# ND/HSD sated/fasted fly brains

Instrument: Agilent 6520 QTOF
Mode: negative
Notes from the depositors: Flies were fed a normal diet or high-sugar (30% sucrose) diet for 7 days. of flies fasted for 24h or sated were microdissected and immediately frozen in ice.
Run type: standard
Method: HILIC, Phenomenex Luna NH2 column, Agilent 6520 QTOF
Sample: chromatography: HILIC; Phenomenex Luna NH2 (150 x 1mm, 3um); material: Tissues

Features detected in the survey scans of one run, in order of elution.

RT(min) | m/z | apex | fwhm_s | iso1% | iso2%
26.55 | 595.786 | 1.3e3 | 34 | - | -
26.55 | 613.780 | 8.2e2 | 8 | - | -
26.55 | 812.746 | 7.7e2 | 87 | - | -
26.56 | 655.794 | 1.2e3 | 61 | - | -
26.56 | 390.871 | 7.2e2 | 10 | - | -
26.56 | 392.855 | 6.7e2 | 16 | - | -
26.58 | 59.015 | 9.9e2 | 19 | - | -
26.58 | 630.794 | 9.3e2 | 29 | 60 | -
26.60 | 681.794 | 8.5e2 | 22 | - | -
26.60 | 726.789 | 5.9e2 | 18 | - | -
26.60 | 717.755 | 5.2e2 | 15 | - | -
26.61 | 319.890 | 7.0e2 | 6 | - | -
26.61 | 422.860 | 6.5e2 | 20 | - | -
26.63 | 544.852 | 6.8e2 | 9 | - | -
26.63 | 197.040 | 6.6e2 | 23 | - | -
26.65 | 198.953 | 1.0e3 | 48 | - | -
26.65 | 350.858 | 5.8e2 | 13 | - | -
26.65 | 648.805 | 5.6e2 | 31 | - | -
26.65 | 813.747 | 5.3e2 | 43 | - | -
26.66 | 330.909 | 1.3e3 | 13 | - | -
26.66 | 598.821 | 6.3e2 | 9 | - | -
26.68 | 276.928 | 9.9e2 | 22 | - | -
26.68 | 690.760 | 7.5e2 | 26 | 57 | -
26.70 | 296.878 | 7.9e2 | 13 | - | -
26.70 | 141.017 | 6.3e2 | 76 | - | -
26.70 | 356.994 | 5.9e2 | 6 | - | -
26.70 | 664.777 | 5.5e2 | 35 | - | -
26.71 | 698.758 | 6.4e2 | 22 | - | -
26.71 | 216.918 | 6.0e2 | 16 | - | -
26.71 | 736.773 | 6.0e2 | 10 | - | -
26.73 | 492.802 | 8.0e2 | 41 | - | -
26.73 | 235.919 | 5.3e2 | 5 | - | -
26.75 | 276.879 | 8.4e2 | 9 | - | -
26.75 | 137.042 | 5.2e2 | 26 | - | -
26.76 | 253.020 | 9.7e2 | 13 | - | -
26.76 | 698.750 | 6.9e2 | 18 | - | -
26.76 | 648.808 | 6.1e2 | 6 | - | -
26.76 | 211.918 | 5.5e2 | 9 | - | -
26.78 | 272.881 | 1.3e3 | 95 | - | -
26.78 | 614.784 | 7.8e2 | 47 | - | -
26.78 | 165.135 | 7.3e2 | 52 | - | -
26.78 | 400.858 | 7.3e2 | 34 | - | -
26.78 | 408.822 | 6.9e2 | 35 | - | -
26.80 | 658.791 | 1.2e3 | 136 | - | -
26.80 | 252.921 | 7.2e2 | 16 | - | -
26.81 | 212.917 | 1.3e3 | 11 | - | -
26.81 | 839.743 | 5.4e2 | 26 | - | -
26.83 | 366.888 | 8.2e2 | 38 | - | -
26.85 | 208.069 | 1.2e3 | 47 | - | -
26.85 | 595.790 | 1.2e3 | 9 | - | -
26.85 | 254.956 | 8.8e2 | 16 | - | -
26.85 | 551.820 | 8.5e2 | 11 | - | -
26.85 | 364.978 | 5.2e2 | 8 | - | -
26.86 | 193.055 | 8.0e2 | 10 | - | -
26.86 | 195.037 | 5.3e2 | 9 | - | -
26.88 | 622.822 | 1.2e3 | 56 | - | -
26.88 | 432.832 | 9.5e2 | 14 | - | -
26.88 | 350.851 | 5.6e2 | 10 | - | -
26.90 | 864.741 | 8.3e2 | 41 | 78 | -
26.90 | 283.265 | 8.0e2 | 24 | - | -
26.90 | 296.880 | 7.6e2 | 15 | - | -
26.90 | 561.821 | 5.9e2 | 11 | - | -
26.90 | 197.037 | 5.4e2 | 14 | - | -
26.91 | 332.894 | 9.6e2 | 11 | - | -
26.91 | 313.903 | 8.7e2 | 39 | - | -
26.91 | 786.756 | 8.2e2 | 115 | - | -
26.91 | 726.783 | 6.9e2 | 9 | - | -
26.91 | 373.860 | 6.4e2 | 10 | - | -
26.93 | 491.802 | 1.0e3 | 52 | - | -
26.93 | 537.807 | 1.0e3 | 37 | - | -
26.93 | 392.850 | 7.0e2 | 12 | - | -
26.93 | 408.828 | 6.9e2 | 32 | - | -
26.93 | 654.754 | 5.3e2 | 19 | - | -
26.95 | 317.889 | 1.0e3 | 9 | - | -
26.95 | 168.964 | 8.9e2 | 26 | - | -
26.95 | 216.914 | 8.2e2 | 16 | - | -
26.95 | 348.857 | 7.5e2 | 23 | - | -
26.95 | 611.786 | 6.1e2 | 15 | - | -
26.95 | 598.814 | 6.0e2 | 33 | - | -
26.96 | 691.976 | 1.0e3 | 41 | - | -
26.96 | 551.810 | 8.3e2 | 16 | - | -
26.96 | 613.783 | 8.0e2 | 31 | - | -
26.96 | 289.907 | 5.3e2 | 15 | - | -
26.96 | 438.876 | 5.2e2 | 27 | - | -
26.98 | 330.848 | 1.2e3 | 77 | - | -
26.98 | 559.806 | 6.3e2 | 17 | - | -
26.98 | 556.814 | 5.3e2 | 8 | - | -
27.00 | 400.863 | 8.5e2 | 60 | - | -
27.00 | 443.868 | 7.0e2 | 24 | - | -
27.00 | 593.786 | 5.7e2 | 8 | - | -
27.00 | 659.792 | 5.7e2 | 10 | - | -
27.00 | 762.765 | 5.6e2 | 39 | - | -
27.01 | 275.883 | 8.4e2 | 14 | - | -
27.01 | 320.884 | 6.4e2 | 8 | - | -
27.01 | 340.892 | 6.0e2 | 16 | - | -
27.03 | 640.783 | 1.1e3 | 52 | - | -
27.03 | 735.768 | 7.6e2 | 31 | - | -
27.03 | 252.925 | 5.8e2 | 20 | - | -
27.03 | 718.756 | 5.4e2 | 16 | - | -
27.03 | 331.915 | 5.2e2 | 13 | - | -
27.05 | 760.765 | 1.3e3 | 109 | - | -
27.05 | 621.825 | 1.0e3 | 41 | - | -
27.05 | 174.057 | 9.8e2 | 15 | - | -
27.05 | 716.760 | 8.1e2 | 60 | - | -
27.05 | 381.902 | 7.9e2 | 17 | - | -
27.06 | 658.788 | 1.2e3 | 39 | - | -
27.06 | 459.830 | 8.2e2 | 36 | - | -
27.06 | 175.955 | 8.1e2 | 67 | - | -
27.06 | 192.067 | 5.3e2 | 23 | - | -
27.08 | 276.882 | 1.1e3 | 28 | - | -
27.08 | 431.835 | 1.0e3 | 130 | - | -
27.08 | 681.792 | 1.0e3 | 64 | - | -
27.08 | 597.822 | 8.8e2 | 7 | - | -
27.08 | 559.811 | 8.2e2 | 14 | - | -
27.08 | 581.814 | 8.1e2 | 40 | - | -
27.08 | 340.895 | 7.7e2 | 32 | - | -
27.08 | 235.923 | 7.7e2 | 40 | - | -
27.08 | 215.913 | 6.6e2 | 20 | - | -
27.08 | 733.769 | 5.8e2 | 56 | - | -
27.10 | 379.909 | 1.2e3 | 39 | - | -
27.10 | 276.930 | 1.1e3 | 34 | - | -
27.10 | 672.752 | 8.5e2 | 16 | - | -
27.10 | 742.759 | 6.2e2 | 42 | - | -
27.10 | 293.047 | 5.9e2 | 10 | - | -
27.11 | 276.878 | 1.1e3 | 15 | - | -
27.11 | 544.845 | 8.2e2 | 69 | - | -
27.11 | 350.976 | 5.6e2 | 7 | - | -
27.11 | 736.763 | 5.3e2 | 21 | - | -
27.13 | 478.837 | 1.1e3 | 58 | - | -
27.13 | 699.797 | 9.0e2 | 35 | - | -
27.13 | 604.811 | 7.7e2 | 30 | - | -
27.13 | 623.823 | 7.2e2 | 60 | - | -
27.13 | 521.851 | 6.1e2 | 9 | - | -
27.13 | 684.786 | 6.0e2 | 26 | 50 | -
27.13 | 840.742 | 5.9e2 | 28 | - | -
27.15 | 637.786 | 1.2e3 | 57 | - | -
27.15 | 207.000 | 1.2e3 | 11 | - | -
27.15 | 521.845 | 7.2e2 | 196 | - | -
27.15 | 296.885 | 6.5e2 | 7 | - | -
27.15 | 543.846 | 5.8e2 | 14 | - | -
27.15 | 293.042 | 5.6e2 | 19 | - | -
27.15 | 271.879 | 5.6e2 | 14 | - | -
27.16 | 560.805 | 1.3e3 | 144 | - | -
27.16 | 700.796 | 1.2e3 | 129 | - | -
27.16 | 200.004 | 7.6e2 | 11 | - | -
27.16 | 293.174 | 7.4e2 | 19 | - | -
27.16 | 362.896 | 7.0e2 | 33 | - | -
27.16 | 804.764 | 6.8e2 | 41 | 79 | -
27.16 | 356.844 | 6.0e2 | 10 | - | -
27.16 | 272.943 | 5.9e2 | 9 | - | -
27.16 | 452.827 | 5.5e2 | 11 | - | -
27.16 | 717.764 | 5.5e2 | 20 | - | -
27.16 | 382.900 | 5.3e2 | 15 | - | -
27.18 | 177.041 | 9.3e2 | 12 | - | -
27.18 | 630.796 | 9.0e2 | 43 | - | -
27.18 | 551.817 | 8.8e2 | 17 | - | -
27.18 | 320.887 | 7.7e2 | 16 | - | -
27.18 | 304.170 | 7.0e2 | 4 | - | -
27.18 | 598.823 | 6.7e2 | 8 | - | -
27.18 | 556.811 | 5.7e2 | 10 | - | -
27.20 | 595.793 | 1.1e3 | 19 | - | -
27.20 | 683.790 | 9.7e2 | 60 | - | -
27.20 | 168.962 | 8.7e2 | 8 | - | -
27.20 | 435.084 | 8.5e2 | 11 | - | -
27.20 | 134.934 | 6.5e2 | 13 | - | -
27.20 | 434.968 | 6.4e2 | 26 | - | -
27.21 | 502.836 | 1.2e3 | 82 | - | -
27.21 | 366.886 | 8.1e2 | 18 | - | -
27.21 | 381.905 | 7.4e2 | 52 | - | -
27.21 | 866.738 | 5.2e2 | 7 | - | -
27.23 | 348.862 | 5.9e2 | 5 | - | -
27.25 | 174.060 | 1.2e3 | 27 | - | -
27.26 | 358.880 | 1.2e3 | 53 | - | -
27.26 | 701.796 | 8.1e2 | 78 | - | -
27.26 | 559.806 | 7.5e2 | 17 | - | -
27.26 | 397.041 | 6.7e2 | 29 | - | -
27.26 | 193.057 | 6.0e2 | 14 | - | -
27.26 | 373.864 | 5.3e2 | 7 | - | -
27.28 | 212.914 | 1.2e3 | 37 | - | -
27.28 | 330.984 | 9.5e2 | 11 | - | -
27.28 | 330.910 | 9.4e2 | 8 | - | -
27.28 | 742.751 | 6.2e2 | 10 | - | -
27.28 | 271.883 | 5.7e2 | 11 | - | -
27.30 | 416.271 | 1.1e3 | 34 | - | -
27.30 | 317.891 | 1.1e3 | 19 | - | -
27.30 | 778.775 | 5.7e2 | 41 | - | -
27.31 | 459.308 | 7.9e2 | 21 | - | -
27.31 | 561.807 | 7.6e2 | 19 | - | -
27.31 | 690.759 | 6.2e2 | 19 | - | -
27.31 | 422.863 | 6.2e2 | 22 | - | -
27.31 | 654.739 | 5.9e2 | 14 | - | -
27.33 | 285.048 | 1.2e3 | 65 | - | -
27.33 | 343.996 | 1.1e3 | 48 | - | -
27.33 | 295.888 | 8.5e2 | 20 | - | -
27.33 | 143.108 | 8.2e2 | 22 | - | -
27.33 | 198.956 | 7.5e2 | 25 | - | -
27.33 | 545.841 | 5.5e2 | 8 | - | -
27.33 | 444.970 | 5.2e2 | 22 | - | -
27.35 | 168.965 | 8.8e2 | 22 | - | -
27.35 | 380.974 | 7.6e2 | 9 | - | -
